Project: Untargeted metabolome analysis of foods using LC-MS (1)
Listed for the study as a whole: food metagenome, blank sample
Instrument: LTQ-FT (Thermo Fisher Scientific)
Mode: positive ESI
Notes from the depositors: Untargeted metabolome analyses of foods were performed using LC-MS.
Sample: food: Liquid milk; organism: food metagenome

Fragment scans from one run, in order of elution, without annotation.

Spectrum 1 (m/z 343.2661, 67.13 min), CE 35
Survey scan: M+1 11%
BEGIN PEAKS
[128.9283, 1]
[130.9239, 1]
[240.2506, 43]
[307.2375, 3]
[325.2968, 100]
END PEAKS

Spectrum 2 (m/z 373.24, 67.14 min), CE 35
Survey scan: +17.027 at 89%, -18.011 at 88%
BEGIN PEAKS
[117.0681, 5]
[144.1217, 8]
[167.0108, 10]
[168.8554, 4]
[173.1733, 4]
[179.1431, 3]
[182.8153, 6]
[189.0520, 6]
[193.8792, 6]
[211.2097, 5]
[231.2473, 8]
[233.1866, 8]
[243.1384, 4]
[263.2239, 4]
[279.3400, 23]
[281.1838, 13]
[283.1783, 7]
[295.3232, 3]
[299.3284, 11]
[311.2589, 7]
[319.1292, 5]
[322.1813, 5]
[327.0644, 8]
[337.3811, 11]
[345.0563, 5]
[355.3236, 100]
[356.3262, 18]
[364.1432, 10]
END PEAKS

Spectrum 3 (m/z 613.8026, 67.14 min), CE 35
BEGIN PEAKS
[194.8431, 17]
[309.2664, 14]
[364.9830, 11]
[537.2121, 19]
[542.5464, 11]
[575.5889, 35]
[579.1016, 7]
[595.1699, 100]
END PEAKS

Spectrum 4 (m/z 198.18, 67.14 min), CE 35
BEGIN PEAKS
[71.9617, 20]
[78.9547, 40]
[81.0236, 48]
[83.0219, 92]
[85.0253, 18]
[85.9851, 6]
[88.0247, 20]
[92.9270, 55]
[95.0472, 16]
[96.9422, 39]
[100.0036, 15]
[104.9496, 7]
[107.0989, 53]
[111.0006, 24]
[114.0169, 15]
[121.0342, 100]
[124.1333, 7]
[125.1011, 16]
[135.1486, 13]
[138.0058, 12]
[138.9647, 27]
[142.1580, 28]
[148.1641, 6]
[150.0608, 6]
[168.1923, 5]
[170.0611, 28]
[177.9381, 7]
[179.9206, 31]
END PEAKS

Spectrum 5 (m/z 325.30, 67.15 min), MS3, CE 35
BEGIN PEAKS
[94.8175, 7]
[97.0216, 4]
[109.0370, 1]
[117.1745, 6]
[128.8809, 19]
[130.8219, 4]
[137.3756, 2]
[159.0893, 3]
[162.8902, 6]
[165.0229, 5]
[166.9921, 3]
[183.0926, 6]
[185.2395, 2]
[195.3042, 6]
[197.1371, 5]
[201.0857, 14]
[205.4295, 4]
[207.4295, 3]
[211.2045, 2]
[233.1170, 6]
[240.9734, 12]
[243.3773, 8]
[247.3318, 44]
[261.3592, 2]
[269.2751, 5]
[281.3531, 3]
[307.2898, 100]
END PEAKS

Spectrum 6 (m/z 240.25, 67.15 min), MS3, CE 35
BEGIN PEAKS
[83.0787, 7]
[94.9187, 30]
[99.1751, 10]
[109.0965, 13]
[182.9897, 100]
[189.3323, 5]
[212.3708, 13]
END PEAKS

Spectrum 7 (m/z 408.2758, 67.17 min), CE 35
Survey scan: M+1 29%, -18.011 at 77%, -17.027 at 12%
BEGIN PEAKS
[133.0880, 12]
[166.9215, 22]
[178.8390, 24]
[182.8789, 14]
[196.9242, 8]
[207.2073, 13]
[246.9502, 10]
[268.9897, 19]
[277.8388, 12]
[285.2410, 27]
[288.8358, 12]
[296.3144, 15]
[301.3562, 33]
[303.2553, 5]
[315.3908, 6]
[340.9824, 23]
[373.0565, 10]
[391.3583, 100]
[392.0378, 25]
END PEAKS

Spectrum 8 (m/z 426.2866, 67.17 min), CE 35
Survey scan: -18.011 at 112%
BEGIN PEAKS
[175.1983, 18]
[227.1510, 7]
[264.9564, 11]
[269.0521, 21]
[280.1458, 11]
[313.0413, 24]
[329.8260, 33]
[357.8068, 14]
[372.0009, 26]
[380.2285, 14]
[390.8005, 100]
[408.0235, 53]
END PEAKS

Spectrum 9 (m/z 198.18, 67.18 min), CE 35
BEGIN PEAKS
[67.0033, 16]
[68.9969, 18]
[72.0198, 21]
[73.0097, 9]
[80.9438, 33]
[82.9935, 60]
[86.0322, 16]
[93.1145, 20]
[94.9864, 21]
[96.9742, 100]
[98.9139, 9]
[99.9480, 47]
[107.1177, 67]
[109.0163, 14]
[110.9788, 22]
[113.9778, 18]
[121.0672, 32]
[124.9984, 30]
[126.0099, 10]
[126.9754, 12]
[128.0550, 15]
[138.9310, 18]
[142.0324, 11]
[157.0755, 15]
[163.0722, 34]
[178.1221, 8]
[180.2286, 73]
[183.0400, 11]
END PEAKS

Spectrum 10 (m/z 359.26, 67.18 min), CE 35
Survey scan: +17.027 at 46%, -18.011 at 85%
BEGIN PEAKS
[122.8528, 2]
[136.9745, 2]
[191.0048, 1]
[203.1096, 1]
[243.1217, 2]
[250.2603, 3]
[251.2692, 9]
[255.2430, 2]
[257.0695, 2]
[265.2057, 5]
[269.0305, 2]
[284.0191, 2]
[284.9650, 4]
[287.3594, 2]
[288.1157, 1]
[299.3075, 2]
[303.1060, 1]
[313.3481, 2]
[315.0608, 7]
[323.3317, 17]
[324.0283, 2]
[341.2518, 100]
[341.8847, 3]
END PEAKS

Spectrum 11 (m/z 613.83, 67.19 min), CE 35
BEGIN PEAKS
[222.8515, 54]
[381.2974, 14]
[445.2700, 33]
[509.3820, 47]
[539.5588, 87]
[570.9512, 44]
[577.3100, 49]
[595.2458, 68]
[596.1233, 100]
END PEAKS

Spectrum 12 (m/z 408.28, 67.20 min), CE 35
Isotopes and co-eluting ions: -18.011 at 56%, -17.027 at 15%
BEGIN PEAKS
[131.1082, 11]
[144.8645, 26]
[155.1668, 31]
[163.1151, 12]
[168.8719, 14]
[185.0593, 44]
[221.1289, 12]
[251.2513, 14]
[254.2781, 39]
[278.7995, 11]
[287.0733, 8]
[293.9191, 21]
[323.3753, 26]
[328.9674, 31]
[330.3736, 41]
[334.0771, 39]
[334.9845, 38]
[336.0701, 55]
[337.4125, 26]
[341.2711, 33]
[355.1760, 34]
[367.2821, 88]
[367.8871, 32]
[372.7690, 100]
[391.3368, 53]
END PEAKS

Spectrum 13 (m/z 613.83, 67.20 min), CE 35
BEGIN PEAKS
[197.0349, 17]
[228.1531, 69]
[236.7926, 18]
[238.8283, 43]
[271.8813, 41]
[300.2473, 17]
[407.2739, 100]
[424.2198, 30]
[481.2214, 15]
[513.2861, 50]
[515.0331, 43]
[522.9965, 38]
[572.7341, 46]
[574.9470, 15]
[577.7673, 13]
[595.4175, 74]
[596.1473, 57]
END PEAKS

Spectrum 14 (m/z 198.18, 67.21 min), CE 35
BEGIN PEAKS
[67.0410, 6]
[68.9530, 35]
[71.8835, 7]
[78.8875, 20]
[81.0626, 22]
[85.0368, 18]
[86.0456, 15]
[93.0153, 50]
[94.9248, 47]
[96.9839, 100]
[100.0370, 39]
[106.9756, 56]
[109.0842, 40]
[110.0661, 27]
[111.1343, 25]
[113.9963, 27]
[121.1019, 14]
[121.9912, 13]
[123.9691, 13]
[125.1496, 13]
[127.0606, 8]
[135.1695, 14]
[137.0513, 8]
[139.0639, 10]
[142.1849, 59]
[150.1775, 9]
[163.0005, 37]
[180.0582, 23]
END PEAKS

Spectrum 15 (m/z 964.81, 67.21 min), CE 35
BEGIN PEAKS
[865.0214, 43]
[920.5689, 49]
[928.8111, 100]
[935.4664, 54]
END PEAKS

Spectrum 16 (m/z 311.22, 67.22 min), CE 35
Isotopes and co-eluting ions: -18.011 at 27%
BEGIN PEAKS
[121.0373, 3]
[136.9797, 2]
[143.1832, 3]
[155.0620, 5]
[165.0063, 1]
[173.1589, 3]
[211.0764, 2]
[217.2059, 1]
[235.0588, 1]
[239.0927, 2]
[241.2679, 6]
[247.3081, 3]
[251.1844, 1]
[253.0428, 7]
[265.1639, 5]
[270.0449, 4]
[275.2941, 8]
[293.1679, 100]
[299.8992, 2]
[307.3492, 1]
[309.3088, 2]
END PEAKS

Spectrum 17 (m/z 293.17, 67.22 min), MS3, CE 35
BEGIN PEAKS
[108.1988, 8]
[108.9619, 5]
[112.9825, 3]
[120.8575, 3]
[135.3771, 4]
[139.0645, 4]
[141.0251, 10]
[148.9789, 4]
[153.1900, 10]
[158.8092, 6]
[165.3776, 7]
[166.9863, 3]
[189.0145, 6]
[193.0486, 8]
[197.1100, 14]
[209.2393, 14]
[216.9682, 3]
[221.2801, 20]
[229.5027, 5]
[233.3463, 4]
[235.2174, 15]
[239.4172, 4]
[247.4426, 19]
[251.0194, 11]
[257.0923, 22]
[275.1958, 100]
END PEAKS

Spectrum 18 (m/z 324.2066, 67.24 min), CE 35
BEGIN PEAKS
[212.1010, 4]
[268.1256, 100]
[306.0347, 1]
END PEAKS

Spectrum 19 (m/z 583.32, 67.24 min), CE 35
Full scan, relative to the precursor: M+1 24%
BEGIN PEAKS
[182.8506, 10]
[213.1878, 6]
[375.2351, 4]
[381.1667, 9]
[394.7827, 3]
[403.2023, 4]
[406.9742, 4]
[421.1874, 6]
[435.4009, 13]
[492.9539, 11]
[508.4315, 10]
[526.9536, 4]
[537.0580, 12]
[565.3994, 100]
END PEAKS

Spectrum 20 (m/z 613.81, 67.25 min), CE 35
BEGIN PEAKS
[356.0920, 48]
[361.3705, 33]
[399.2603, 35]
[484.6769, 45]
[553.0604, 40]
[560.1789, 49]
[590.8853, 100]
[595.7877, 31]
[596.4324, 45]
END PEAKS

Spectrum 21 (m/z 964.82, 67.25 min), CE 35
BEGIN PEAKS
[601.4454, 42]
[902.7921, 21]
[922.0268, 39]
[927.7552, 100]
[950.1255, 71]
END PEAKS

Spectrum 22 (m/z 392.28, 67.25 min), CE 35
BEGIN PEAKS
[112.0166, 9]
[128.1583, 7]
[136.9106, 11]
[141.0117, 8]
[149.0828, 77]
[149.8628, 35]
[151.0011, 20]
[164.9743, 15]
[167.0369, 62]
[178.9603, 25]
[188.0544, 6]
[261.7315, 10]
[271.1353, 5]
[271.9226, 10]
[279.7209, 100]
[284.8508, 6]
[290.1934, 12]
[294.9275, 11]
[316.0711, 12]
[331.3568, 8]
[334.1589, 6]
[343.1868, 49]
[347.2146, 10]
[361.4133, 15]
[364.2812, 10]
[372.1205, 10]
[374.0189, 55]
[383.6925, 26]
END PEAKS

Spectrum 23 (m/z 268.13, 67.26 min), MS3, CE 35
BEGIN PEAKS
[212.0854, 100]
[252.0515, 6]
END PEAKS

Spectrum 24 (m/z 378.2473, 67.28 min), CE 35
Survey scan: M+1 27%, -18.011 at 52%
BEGIN PEAKS
[124.1033, 44]
[141.0547, 90]
[144.9484, 17]
[167.9893, 31]
[169.1743, 35]
[233.0548, 32]
[250.2854, 40]
[255.2935, 45]
[298.3391, 29]
[310.9619, 13]
[317.9866, 82]
[337.2390, 15]
[343.1878, 100]
[359.1103, 12]
[361.2660, 73]
[367.1903, 22]
END PEAKS

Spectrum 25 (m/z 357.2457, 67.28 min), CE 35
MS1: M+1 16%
BEGIN PEAKS
[245.2127, 2]
[263.1340, 1]
[297.1897, 1]
[311.0497, 1]
[315.8705, 1]
[321.2401, 8]
[339.2203, 100]
END PEAKS

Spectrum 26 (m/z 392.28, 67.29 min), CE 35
BEGIN PEAKS
[133.0446, 7]
[136.8755, 5]
[149.0651, 100]
[150.1624, 22]
[160.9612, 9]
[165.0351, 23]
[166.9654, 3]
[175.0593, 11]
[180.9889, 31]
[251.1092, 13]
[260.3219, 32]
[261.0839, 6]
[273.1229, 24]
[280.0658, 12]
[289.2534, 20]
[294.2685, 10]
[318.2919, 17]
[350.6589, 14]
[357.0183, 24]
[373.9409, 31]
END PEAKS

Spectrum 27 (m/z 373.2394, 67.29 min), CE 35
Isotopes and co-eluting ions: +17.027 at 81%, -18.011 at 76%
BEGIN PEAKS
[108.9614, 2]
[122.9309, 3]
[139.0708, 6]
[165.1359, 2]
[182.8781, 8]
[187.0615, 3]
[198.2551, 4]
[204.8456, 2]
[211.0788, 12]
[213.1426, 2]
[226.9795, 2]
[230.2598, 2]
[241.0458, 7]
[242.9630, 18]
[251.0277, 6]
[257.2511, 5]
[259.2771, 11]
[261.2523, 6]
[268.0571, 6]
[279.3165, 19]
[284.9526, 5]
[299.1603, 12]
[311.3251, 6]
[327.1624, 15]
[337.2470, 40]
[337.9935, 5]
[355.0970, 100]
[356.3781, 12]
END PEAKS

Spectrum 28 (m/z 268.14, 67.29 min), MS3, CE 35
BEGIN PEAKS
[212.0513, 100]
[252.2306, 11]
END PEAKS

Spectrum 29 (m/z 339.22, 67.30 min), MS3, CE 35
BEGIN PEAKS
[121.2037, 2]
[133.2940, 2]
[156.9822, 2]
[159.2069, 2]
[161.1940, 2]
[175.0985, 2]
[184.8780, 1]
[203.1313, 2]
[215.1100, 2]
[231.0677, 2]
[243.3272, 1]
[245.2411, 2]
[269.6450, 1]
[293.2000, 2]
[297.4390, 6]
[303.2590, 5]
[311.1311, 3]
[321.2635, 100]
END PEAKS

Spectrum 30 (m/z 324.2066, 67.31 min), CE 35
BEGIN PEAKS
[212.1031, 2]
[268.2276, 100]
END PEAKS

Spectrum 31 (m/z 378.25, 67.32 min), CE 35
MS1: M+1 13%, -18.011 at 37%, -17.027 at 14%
BEGIN PEAKS
[136.8407, 6]
[140.8970, 7]
[145.0231, 36]
[207.2482, 12]
[209.0087, 8]
[211.2017, 10]
[214.1246, 16]
[216.1511, 6]
[216.8112, 11]
[243.2275, 6]
[247.0764, 6]
[254.2056, 11]
[275.2774, 20]
[287.0083, 16]
[288.8716, 35]
[291.3522, 9]
[307.3521, 7]
[325.1242, 9]
[329.1469, 35]
[333.2336, 7]
[335.1221, 7]
[343.2078, 100]
[346.8817, 11]
[349.7983, 14]
[360.0843, 74]
[361.1131, 76]
[368.2180, 11]
[369.3138, 10]
END PEAKS

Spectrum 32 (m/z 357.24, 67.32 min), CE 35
BEGIN PEAKS
[121.0488, 2]
[299.2496, 1]
[312.0313, 2]
[321.2612, 9]
[339.3725, 100]
END PEAKS

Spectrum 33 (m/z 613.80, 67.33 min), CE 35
BEGIN PEAKS
[306.2513, 58]
[328.2351, 29]
[343.2013, 49]
[409.2739, 43]
[421.0754, 21]
[461.9151, 45]
[500.0184, 56]
[567.5945, 50]
[577.4688, 100]
[596.1962, 31]
END PEAKS

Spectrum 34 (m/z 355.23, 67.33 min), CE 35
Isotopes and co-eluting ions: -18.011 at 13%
BEGIN PEAKS
[108.8742, 2]
[178.9207, 1]
[200.0558, 3]
[224.9251, 1]
[227.2868, 1]
[239.2071, 1]
[241.0867, 2]
[255.2462, 3]
[281.1359, 1]
[301.3234, 2]
[309.2947, 7]
[311.2248, 5]
[313.7563, 11]
[337.2792, 100]
END PEAKS

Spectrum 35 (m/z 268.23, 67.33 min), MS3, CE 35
BEGIN PEAKS
[166.0517, 1]
[184.0750, 1]
[212.0543, 100]
[252.1660, 7]
END PEAKS

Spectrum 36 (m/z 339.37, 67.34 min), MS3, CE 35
BEGIN PEAKS
[133.0602, 2]
[161.1684, 1]
[163.2118, 4]
[169.0533, 2]
[171.2458, 2]
[183.9991, 1]
[199.0539, 2]
[201.2426, 2]
[207.1986, 2]
[209.2368, 1]
[215.3110, 1]
[218.2471, 1]
[231.1402, 1]
[245.3454, 7]
[297.4542, 5]
[303.4374, 8]
[321.3600, 100]
END PEAKS

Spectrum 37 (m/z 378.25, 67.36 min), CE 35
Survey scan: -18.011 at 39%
BEGIN PEAKS
[123.0817, 21]
[125.0568, 5]
[139.0956, 9]
[144.9998, 17]
[150.9516, 14]
[152.8601, 35]
[155.0412, 15]
[179.0938, 19]
[185.1958, 6]
[191.0254, 18]
[193.0308, 9]
[195.0673, 10]
[207.1340, 21]
[215.7628, 5]
[251.2159, 13]
[257.1984, 5]
[264.2293, 18]
[270.9886, 4]
[273.2181, 21]
[288.9898, 30]
[291.2869, 4]
[298.9879, 4]
[305.9119, 5]
[309.2727, 8]
[337.2478, 36]
[342.8061, 100]
[360.0264, 58]
[360.8588, 38]
END PEAKS

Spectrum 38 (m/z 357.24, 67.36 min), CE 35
BEGIN PEAKS
[175.0911, 2]
[227.0900, 1]
[232.2476, 1]
[274.2094, 1]
[303.2182, 1]
[308.2393, 2]
[312.8881, 1]
[321.1155, 8]
[333.7927, 1]
[339.3176, 100]
[340.1992, 2]
END PEAKS

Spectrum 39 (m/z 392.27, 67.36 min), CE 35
BEGIN PEAKS
[119.0151, 8]
[142.0459, 7]
[148.9309, 100]
[150.1965, 61]
[151.1782, 15]
[166.8596, 25]
[169.0120, 9]
[175.1752, 8]
[181.8123, 12]
[189.1245, 7]
[193.2272, 46]
[197.0953, 10]
[215.1560, 4]
[241.0945, 5]
[260.3053, 26]
[271.2297, 13]
[271.8819, 18]
[274.9389, 9]
[278.9831, 44]
[279.9848, 69]
[300.2851, 24]
[338.7747, 11]
[343.2157, 9]
[374.3430, 43]
[375.0664, 47]
[390.2675, 14]
END PEAKS

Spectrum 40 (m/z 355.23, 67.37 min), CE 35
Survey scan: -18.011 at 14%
BEGIN PEAKS
[162.9852, 3]
[172.9856, 2]
[197.0055, 3]
[201.0923, 2]
[214.8733, 2]
[222.8497, 3]
[239.0881, 9]
[249.0893, 2]
[252.1019, 7]
[265.1620, 1]
[281.0314, 4]
[290.1074, 2]
[309.2136, 7]
[313.8896, 25]
[337.2854, 100]
[338.2152, 4]
END PEAKS

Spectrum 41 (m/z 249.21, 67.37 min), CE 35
BEGIN PEAKS
[114.8685, 34]
[116.9859, 7]
[133.1006, 1]
[160.9844, 2]
[172.9586, 100]
[175.0322, 8]
[190.9651, 3]
[225.7559, 3]
[231.2209, 14]
END PEAKS

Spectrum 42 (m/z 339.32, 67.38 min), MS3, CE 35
BEGIN PEAKS
[121.0085, 1]
[151.3920, 1]
[159.2603, 1]
[177.0695, 3]
[202.5618, 1]
[203.2299, 3]
[213.1857, 4]
[215.2566, 2]
[216.9116, 4]
[229.1238, 2]
[243.3146, 1]
[245.4318, 1]
[257.0235, 4]
[261.2866, 3]
[263.3740, 2]
[269.3408, 1]
[275.3126, 1]
[283.3546, 2]
[293.1511, 1]
[297.1487, 2]
[303.2075, 10]
[311.2735, 2]
[321.2751, 100]
END PEAKS

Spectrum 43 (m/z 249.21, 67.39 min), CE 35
BEGIN PEAKS
[100.9564, 8]
[106.8932, 2]
[114.8939, 27]
[172.9322, 100]
[175.0178, 12]
[193.1360, 4]
[222.0267, 4]
END PEAKS

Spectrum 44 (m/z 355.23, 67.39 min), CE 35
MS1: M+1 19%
BEGIN PEAKS
[119.0886, 3]
[169.1194, 3]
[224.9608, 2]
[241.0908, 2]
[255.1395, 3]
[261.2362, 2]
[293.0508, 2]
[313.9036, 13]
[319.3344, 2]
[332.3526, 3]
[337.3418, 100]
[346.6968, 8]
END PEAKS

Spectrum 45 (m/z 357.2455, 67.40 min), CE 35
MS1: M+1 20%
BEGIN PEAKS
[135.1449, 3]
[159.0273, 2]
[213.7531, 2]
[233.0407, 3]
[247.1805, 3]
[251.2324, 7]
[254.9557, 2]
[271.2271, 2]
[285.1519, 1]
[310.2041, 8]
[315.3386, 2]
[316.0518, 1]
[317.9785, 2]
[323.3329, 23]
[327.9868, 6]
[341.3282, 100]
END PEAKS

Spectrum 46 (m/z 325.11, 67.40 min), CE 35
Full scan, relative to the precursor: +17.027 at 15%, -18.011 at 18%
BEGIN PEAKS
[212.1014, 4]
[213.1928, 3]
[268.1189, 100]
[269.2275, 55]
[288.9774, 5]
[307.1610, 9]
END PEAKS

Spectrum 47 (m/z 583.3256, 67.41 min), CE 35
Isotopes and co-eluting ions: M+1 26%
BEGIN PEAKS
[297.3107, 12]
[313.9732, 27]
[316.3091, 20]
[343.3047, 48]
[375.8099, 9]
[564.3817, 9]
[565.2552, 100]
END PEAKS

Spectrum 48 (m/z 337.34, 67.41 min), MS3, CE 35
BEGIN PEAKS
[105.0574, 19]
[131.1039, 23]
[159.2115, 27]
[161.3217, 28]
[211.3605, 12]
[225.1096, 7]
[237.1602, 21]
[238.8889, 8]
[245.5244, 27]
[261.2928, 5]
[309.3464, 18]
[319.2715, 100]
END PEAKS

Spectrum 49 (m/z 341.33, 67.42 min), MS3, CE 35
BEGIN PEAKS
[104.9292, 7]
[106.8810, 3]
[109.2185, 8]
[135.1508, 4]
[149.4078, 7]
[200.9551, 10]
[229.0221, 15]
[233.5686, 3]
[247.5424, 5]
[254.8145, 11]
[273.2218, 3]
[283.8655, 3]
[295.2676, 3]
[299.5422, 3]
[323.3189, 100]
[324.2828, 4]
END PEAKS

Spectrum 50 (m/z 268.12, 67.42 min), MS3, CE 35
BEGIN PEAKS
[212.0973, 100]
[252.1320, 11]
END PEAKS

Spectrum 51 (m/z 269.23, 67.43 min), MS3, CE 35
BEGIN PEAKS
[184.0999, 8]
[185.0789, 3]
[211.9907, 31]
[213.1352, 100]
[241.4526, 8]
[253.5320, 17]
[254.2778, 3]
END PEAKS
